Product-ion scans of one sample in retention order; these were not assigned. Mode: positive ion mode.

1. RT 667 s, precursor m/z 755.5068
strong (>30%): 619.5205
medium (5-30%): 135.0003 158.9633 167.0595 184.0708 225.0345 281.0539 299.0561 359.0225 503.1157 619.4269 620.3904 620.4886 620.5357 621.5055 686.5599 688.5977 689.5742 689.6088
weak (<5%): 147.9932 148.9382 239.0948 313.2635 355.0749 360.0226 389.2546 415.0406 437.1846 687.6172 688.5428 753.6740

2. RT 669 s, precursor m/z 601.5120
strong (>30%): 601.5123
medium (5-30%): 305.2409 319.2522
weak (<5%): 216.9397 226.9356 306.2524 320.2616 331.1883 465.2329 598.5417

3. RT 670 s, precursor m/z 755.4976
strong (>30%): 239.0952 299.0571 619.5198 620.5270
medium (5-30%): 134.9946 157.0804 158.9700 184.0680 225.0449 315.1922 335.2535 355.0486 355.0720 359.0268 360.0284 415.0387 429.0535 620.3949 620.4270 621.5314 687.6122 688.5878 688.6228 689.6415 753.4781
weak (<5%): 146.9796 167.0374 218.9268 225.0141 239.0450 300.0277 314.9678 373.0721 429.0855 619.3329 753.3791

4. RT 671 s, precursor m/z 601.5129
strong (>30%): 601.5099
medium (5-30%): 135.0015 305.2352 319.2561
weak (<5%): 158.9644 226.9467 320.2570 598.5901 599.5803

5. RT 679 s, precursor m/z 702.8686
strong (>30%): 184.0723 226.9507
medium (5-30%): 158.9604 185.0696 226.9045 294.9359 362.9237
weak (<5%): 226.8765 228.9488 319.2220 430.9097 653.9841 700.5914 700.6398

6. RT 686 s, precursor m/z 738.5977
strong (>30%): 670.6042 671.6119
medium (5-30%): 158.9607 226.9550 671.5200 672.6137
weak (<5%): 109.1015 135.0024 190.0558 252.9741 312.9757 328.9653 367.2089 670.3971 670.4664 671.4662 674.5891 735.6144 736.6127

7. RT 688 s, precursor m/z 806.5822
strong (>30%): 670.6076 671.6100
medium (5-30%): 146.9811 625.5029 670.5063 672.6157
weak (<5%): 158.9562 226.9532 270.9768 367.2360 465.2451 603.5459 670.3469 670.4180 671.4449 672.3671 673.6158 674.6014 749.5063 804.4957

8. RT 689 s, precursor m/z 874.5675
strong (>30%): 158.9638 226.9481
medium (5-30%): 670.5894 670.6145 671.6080 672.6294 808.5886
weak (<5%): 146.9809 158.9130 227.9496 228.9611 260.9473 270.9766 315.0049 329.2133 409.1957 469.2380 603.4718 625.5009 670.5033 749.4690 749.5061 750.5029 809.4944 809.5839 871.6597 871.7675

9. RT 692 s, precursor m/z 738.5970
strong (>30%): 670.6082 671.6097
medium (5-30%): 367.2436 670.4418 672.6176
weak (<5%): 735.5871 736.5860

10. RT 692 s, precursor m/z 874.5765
strong (>30%): 158.9625 226.9488 670.6128
medium (5-30%): 671.6092 672.6163 736.6329 749.5147 808.5624
weak (<5%): 125.0913 146.9670 158.8132 159.9511 177.0113 227.9609 228.8996 231.1333 270.9732 319.2071 336.9370 367.1689 367.2444 401.0972 573.4932 625.5215 626.5282 670.4359 670.5009 735.5963 806.4241 810.5953

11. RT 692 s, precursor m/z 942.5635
strong (>30%): 158.9638 226.9498
medium (5-30%): 294.9360 670.6144 671.6093
weak (<5%): 146.9743 227.9525 270.9769 625.5136 808.5608

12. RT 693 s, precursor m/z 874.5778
strong (>30%): 158.9636 226.9494 670.6066
medium (5-30%): 499.9252 625.5077 671.6046 736.6025 808.5638
weak (<5%): 184.9799 227.9533 228.9293 314.9739 339.3447 358.9582 362.9164 367.2453 403.1616 417.0571 603.5438 670.4763 671.5484 672.5830 672.6251 674.6200 735.5730 738.6097 749.3688 749.5265 806.4879 808.6099 809.5908

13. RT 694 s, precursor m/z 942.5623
strong (>30%): 158.9632 226.9507
medium (5-30%): 227.9550 294.9367 670.6013 671.6122
weak (<5%): 134.9960 146.9822 216.9243 226.8929 270.9745 466.9117 626.5139 666.4581 670.5253 671.5579 749.5107 806.5235 808.4783 808.5552 809.4565 810.5853

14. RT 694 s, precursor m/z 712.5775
strong (>30%): 644.5955 645.5978
medium (5-30%): 315.1935 644.4376 644.4965 646.5932
weak (<5%): 135.0025 150.1018 516.4403 644.3078 645.4554

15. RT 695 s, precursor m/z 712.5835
strong (>30%): 644.5908 645.5991
medium (5-30%): 135.0045 315.1958 644.4189 645.5212 646.5707 646.6035
weak (<5%): 121.1052 158.9687 173.1503 176.0693 226.9413 317.2135 323.2957 343.2251 645.4606 646.5192

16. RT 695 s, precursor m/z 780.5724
strong (>30%): 644.5986 645.6056
medium (5-30%): 134.9983 146.9847 158.9661 176.0689 184.0639 226.9453 644.5120 645.5327 646.6045 670.5081 670.6103 777.5560
weak (<5%): 239.0473 313.0375 336.9778 371.1475 439.0477 644.3789 685.3520 723.4597 778.5278

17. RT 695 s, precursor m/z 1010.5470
strong (>30%): 226.9507
medium (5-30%): 158.9613 227.9581 294.9374 670.6181 671.6130 808.5942
weak (<5%): 135.0049 159.9675 219.0698 253.1001 255.1314 270.9703 362.8832 362.9176 376.9204 464.9017 644.5877 668.8599 670.4697 670.5439 672.5912 736.5715 806.5287

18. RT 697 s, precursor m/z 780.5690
strong (>30%): 644.5901 645.5958
medium (5-30%): 135.0010 146.9853 176.0675 226.9540 304.9702 598.4858 599.5008 644.4521 644.5044 646.5347 646.5932 723.4693
weak (<5%): 184.0670 190.0459 243.9538 270.9706 314.9953 373.2294 466.9081 577.5057 715.5024 777.6046

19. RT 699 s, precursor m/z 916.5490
strong (>30%): 226.9501
medium (5-30%): 135.0075 158.9605 226.8763 228.9380 270.9735 294.9308 644.5616 644.6027 780.5526 782.5399 784.5706 847.5157 851.4510
weak (<5%): 133.9817 134.9539 134.9764 161.0130 436.9889 645.5960 723.5016 851.0446

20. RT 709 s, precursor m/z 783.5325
strong (>30%): 146.9845 184.0732 647.5516
medium (5-30%): 115.1109 124.9973 135.0058 148.0126 158.9633 159.9763 226.9084 226.9410 315.0266 328.0019 373.9817 376.9229 394.1552 415.2477 577.5253 601.5623 644.6071 645.5972 647.4792 648.5597 649.5700 723.4976 725.5017 780.4849 780.6140 783.5426

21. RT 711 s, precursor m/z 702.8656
strong (>30%): 184.0720 226.9506
medium (5-30%): 158.9634 294.9352 362.9227
weak (<5%): 135.0008 226.8969 227.9526 228.9449 296.9981 317.1682 317.1931 318.2059 700.6178

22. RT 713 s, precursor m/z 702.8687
strong (>30%): 184.0741 226.9519
medium (5-30%): 158.9664 294.9349 362.9304
weak (<5%): 185.0788 227.9490 248.0151 317.1283 317.2090 430.9171 699.5374 699.5941 700.5761 700.6481

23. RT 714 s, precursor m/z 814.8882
strong (>30%): 135.0015 184.0735 226.9490 270.9759
medium (5-30%): 146.9799 158.9647 174.0554 200.9269 200.9562 268.9653 269.0982 269.9981 270.9083 271.9741 294.9409 323.0132 330.2426 336.9308 340.0239 406.9395 474.9444 485.2638 485.3079 628.5353 812.6151
weak (<5%): 321.2689 540.2437 752.6130

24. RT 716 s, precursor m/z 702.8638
strong (>30%): 184.0733 226.9496
medium (5-30%): 158.9642 226.9050 335.2174
weak (<5%): 124.9939 135.0004 162.0479 185.0703 227.9486 294.9406 298.0298 362.9221 700.5660

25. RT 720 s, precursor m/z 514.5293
strong (>30%): 514.5303
medium (5-30%): 158.9633 175.0341 176.0654
weak (<5%): 107.9650 148.0980 174.0557 175.9490 176.0338 177.0460 226.9348 226.9533 243.9363 359.2365

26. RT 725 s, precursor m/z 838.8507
strong (>30%): 226.9493
medium (5-30%): 135.0041 146.9823 158.9592 218.9098 270.9784 294.9370 362.9260 430.8876 430.9185 835.5931 836.5523
weak (<5%): 184.0776 197.0885 227.9521 247.2043 363.9325 490.2671 518.9717 559.0679 601.1979 703.5004 778.6260

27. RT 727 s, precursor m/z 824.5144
strong (>30%): 542.2537 690.6370 824.5064
medium (5-30%): 135.0017 142.9413 146.9844 158.9715 184.0768 216.9199 226.9518 264.2748 362.9365 440.1521 474.8190 542.1490 543.2133 543.2678 544.1768 544.2575 545.2509 688.6300 689.6313 690.5046 691.6428 756.5534 808.5783 822.4456
weak (<5%): 154.9837 200.9451 260.9489 294.9413 403.1283 544.2195 573.4751 689.6811

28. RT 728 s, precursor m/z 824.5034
strong (>30%): 542.2540 543.2642 824.5039
medium (5-30%): 135.0059 146.9811 184.0754 216.9268 218.9231 226.9531 352.9034 542.1171 542.5065 544.2460 690.6245 690.6769 691.6379 822.4885
weak (<5%): 95.0814 144.9322 177.0499 200.9496 206.8888 260.9568 283.9798 345.9630 380.9095 464.2121 558.2333 688.6292 698.4711 725.5485 764.4313 764.5891 764.7068 821.5020 822.3751

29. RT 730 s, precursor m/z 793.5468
strong (>30%): 184.0715 542.4910 543.4888 666.4780 667.4864 725.5615
medium (5-30%): 146.9810 185.0763 192.0055 226.9543 542.3554 544.5062 613.5149 667.4191 668.4532 668.4945 726.5635 727.5604
weak (<5%): 167.9791 186.0689 216.9184 270.9641 294.9164 301.2027 317.9027 520.4985 543.3922 599.5081 650.4830 666.3133 666.3381 725.4147 735.4997 737.5016 790.5306 791.5108

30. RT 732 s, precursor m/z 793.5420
strong (>30%): 184.0721 542.4881 543.4901 666.4788 667.4869 725.5527
medium (5-30%): 146.9807 185.0775 226.9457 666.3204 668.4796 725.4501 726.5703 727.5666
weak (<5%): 125.0059 135.1159 158.9618 164.9904 184.0284 200.9518 317.9000 520.5035 542.2547 544.4969 725.3586 726.4454 728.5678 737.4989 790.5303 791.5031

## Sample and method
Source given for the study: animalia
MS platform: maXis
Preparation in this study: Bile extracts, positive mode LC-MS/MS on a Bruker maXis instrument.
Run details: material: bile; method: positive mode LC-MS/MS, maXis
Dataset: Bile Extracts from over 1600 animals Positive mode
